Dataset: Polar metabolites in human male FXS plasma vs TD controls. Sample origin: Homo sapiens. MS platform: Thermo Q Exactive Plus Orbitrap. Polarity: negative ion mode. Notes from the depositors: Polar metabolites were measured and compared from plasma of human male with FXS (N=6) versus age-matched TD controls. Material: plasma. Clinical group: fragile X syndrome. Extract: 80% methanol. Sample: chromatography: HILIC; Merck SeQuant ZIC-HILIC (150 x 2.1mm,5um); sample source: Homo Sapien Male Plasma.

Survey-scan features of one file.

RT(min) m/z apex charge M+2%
2.18 457.236 9.4e5 1 -
2.20 580.326 2.0e7 1 -
2.20 433.236 8.1e6 1 -
2.20 435.252 4.8e6 1 -
2.20 143.107 2.3e6 - -
2.20 459.252 1.7e6 1 -
2.20 89.023 1.4e6 - -
2.20 556.326 2.8e7 1 6
2.20 409.236 1.2e7 1 3
2.20 494.326 1.7e6 1 5
2.22 79.956 9.1e5 - -
2.24 187.006 2.1e8 1 5
2.24 83.024 4.8e6 - -
2.24 107.049 4.4e6 1 -
2.24 224.061 3.2e6 - -
2.24 188.006 1.3e6 - -
2.27 145.051 3.2e6 1 -
2.27 153.018 2.7e6 1 -
2.27 131.035 1.7e6 - -
2.27 123.055 1.0e6 - -
2.29 246.075 8.8e5 2 -
2.30 583.257 1.7e6 1 8
2.32 448.307 2.3e6 1 5
2.39 182.045 4.9e6 1 -
2.39 263.628 1.5e6 2 -
2.39 285.126 8.8e5 1 -
2.41 129.055 2.0e7 1 -
2.41 253.108 3.8e6 2 -
2.41 115.075 1.3e6 - -
2.41 131.035 1.3e6 - -
2.41 507.224 3.3e6 1 6
2.41 267.124 1.7e6 1 5
2.43 203.001 4.6e6 1 5
2.48 164.890 1.3e6 - -
2.51 172.991 3.3e7 1 4
2.51 116.906 1.4e7 1 101
2.51 120.900 4.7e6 - -
2.51 160.896 3.8e6 1 102
2.51 93.033 2.0e6 1 -
2.53 135.044 9.6e5 1 18
2.55 94.979 8.8e6 - -
2.55 83.024 3.5e6 - -
2.55 109.039 3.1e6 - -
2.58 132.056 3.7e6 1 -
2.58 131.035 1.8e6 1 -
2.58 90.008 8.9e5 - -
2.60 134.046 4.5e6 - -
2.62 94.979 8.7e6 - -
2.67 172.957 3.3e6 - -
2.74 94.979 9.0e6 - -
2.74 91.021 3.7e6 - -
2.79 115.039 1.4e6 1 -
2.82 94.979 9.1e6 - -
2.84 188.986 1.1e7 1 5
2.84 89.023 1.4e6 - -
2.89 134.046 4.2e6 - -
2.96 172.957 3.3e6 - -
2.98 178.050 2.5e6 1 -
2.98 109.039 2.3e6 - -
3.01 106.040 1.1e7 - -
3.01 131.035 1.2e6 - -
3.06 263.104 2.6e6 1 -
3.10 131.035 1.1e6 1 -
3.13 94.979 8.8e6 - -
3.13 135.011 2.6e6 1 -
3.15 134.046 4.2e6 - -
3.20 126.935 5.3e6 1 72
3.20 82.945 2.2e6 - -
3.20 84.942 1.5e6 - -
3.27 117.055 1.2e6 - -
3.30 94.979 9.4e6 - -
3.30 182.012 1.9e6 1 5
3.37 172.957 3.9e6 - -
3.44 94.979 9.2e6 - -
3.61 106.040 1.3e7 - -
3.61 131.035 1.6e6 - -
3.61 147.065 8.6e5 - -
3.64 227.997 9.6e5 1 4
3.68 134.046 4.1e6 - -
3.70 106.040 1.1e7 - -
3.82 212.002 4.0e7 1 4
3.87 94.979 9.2e6 - -
3.90 83.024 3.9e6 1 -
3.90 132.056 3.4e6 - -
3.90 109.039 3.3e6 - -
3.90 131.035 1.9e6 1 -
3.90 204.066 1.2e6 1 -
4.04 94.979 9.9e6 - -
4.06 76.969 3.1e6 - -
4.11 87.007 1.1e6 - -
4.14 172.957 5.2e6 - -
4.14 103.039 2.1e6 1 -
4.23 87.007 2.1e6 1 -
4.28 106.040 1.0e7 - -
4.30 94.979 1.1e7 - -
4.33 110.975 1.5e6 - -
4.40 172.957 4.9e6 - -
4.42 89.023 1.4e6 - -
4.42 218.103 1.1e6 1 -
4.45 107.035 1.1e7 1 -
4.45 132.056 4.3e6 - -
4.45 145.051 4.3e6 - -
4.45 109.039 4.0e6 1 -
4.45 131.035 2.6e6 - -
4.45 91.029 2.5e6 1 -
4.45 121.051 2.0e6 1 -
4.45 134.035 2.0e6 1 -
4.45 118.040 1.9e6 1 -
4.45 157.051 1.9e6 1 -
4.45 148.051 1.9e6 1 -
4.45 171.067 1.7e6 1 -
4.45 92.024 1.6e6 - -
4.45 82.028 1.6e6 - -
4.45 105.045 1.5e6 - -
4.45 122.035 1.4e6 - -
4.45 136.051 1.4e6 - -
4.45 90.008 1.3e6 - -
4.45 159.067 1.3e6 1 -
4.45 150.066 1.2e6 - -
4.45 186.078 1.1e6 - -
4.45 82.040 1.1e6 - -
4.45 175.062 9.1e5 - -
4.52 84.950 1.1e6 - -
4.59 82.953 3.6e6 - -
4.59 84.950 1.4e6 - -
4.66 112.050 1.3e7 1 -
4.69 134.046 3.9e6 - -
4.69 181.050 1.6e6 1 -
4.71 180.033 6.2e6 1 -
4.71 91.029 1.7e6 1 -
4.73 94.979 1.2e7 - -
4.76 89.023 1.4e6 - -
4.78 111.019 1.4e6 - -
4.83 164.071 9.5e6 1 -
4.83 243.062 1.2e6 - -
4.86 338.037 8.3e5 - -
4.88 94.979 1.3e7 - -
4.90 103.039 1.0e6 - -
4.92 172.957 6.6e6 - -
4.95 89.023 3.7e6 - -
4.97 83.024 3.2e6 - -
5.00 132.056 3.3e6 - -
5.00 109.039 2.9e6 - -
5.00 131.035 1.5e6 - -
5.00 120.056 1.2e6 - -
5.00 148.051 1.2e6 1 -
5.04 89.023 2.8e7 - -
5.07 76.969 4.4e6 - -
5.07 166.053 1.5e6 - -
5.07 258.044 8.6e5 - -
5.09 94.979 1.5e7 - -
5.09 172.957 8.7e6 - -
5.09 154.946 3.7e6 - -
5.09 232.924 2.0e6 - -
5.09 160.061 9.8e5 - -
5.09 292.892 8.9e5 - -
5.09 173.957 8.7e5 - -
5.09 192.087 8.5e5 - -
5.14 89.023 4.9e7 - -
5.16 94.979 1.5e7 - -
5.19 130.086 3.4e6 - -
5.19 132.056 3.0e6 - -
5.19 131.035 1.2e6 - -
5.21 89.023 5.3e7 1 1
5.33 130.086 1.4e7 1 1
5.33 146.965 2.4e6 - -
5.33 235.953 8.6e5 - -
5.38 94.979 1.4e7 - -
5.38 131.035 1.3e6 1 -
5.38 133.051 8.9e5 - -
5.50 109.039 2.5e6 - -
5.50 131.035 1.2e6 - -
5.52 89.023 7.0e6 - -
5.57 119.034 9.0e5 - -
5.59 76.969 4.9e6 - -
5.62 125.023 1.1e6 - -
5.64 128.034 2.4e7 1 -
5.64 94.979 1.8e7 - -
5.64 149.044 8.8e5 - -
5.64 302.001 2.1e6 - -
5.66 131.035 8.5e5 - -
5.69 148.043 2.1e6 - -
5.73 172.957 7.5e6 - -
5.76 148.043 2.5e6 - -
5.78 91.029 1.2e6 - -
5.78 131.035 1.1e6 - -
5.80 187.006 2.1e6 - -
5.83 377.048 1.0e6 1 -
5.85 94.979 1.8e7 - -
5.85 172.957 9.6e6 - -
5.85 203.082 7.9e6 1 -
5.85 76.969 5.6e6 - -
5.85 144.029 1.2e6 - -
5.88 132.056 2.3e6 - -
5.88 131.035 1.2e6 - -
5.88 91.029 1.1e6 - -
5.92 76.969 5.7e6 - -
5.95 124.990 7.0e6 1 1
5.97 146.045 2.1e6 - -
6.00 94.979 2.1e7 - -
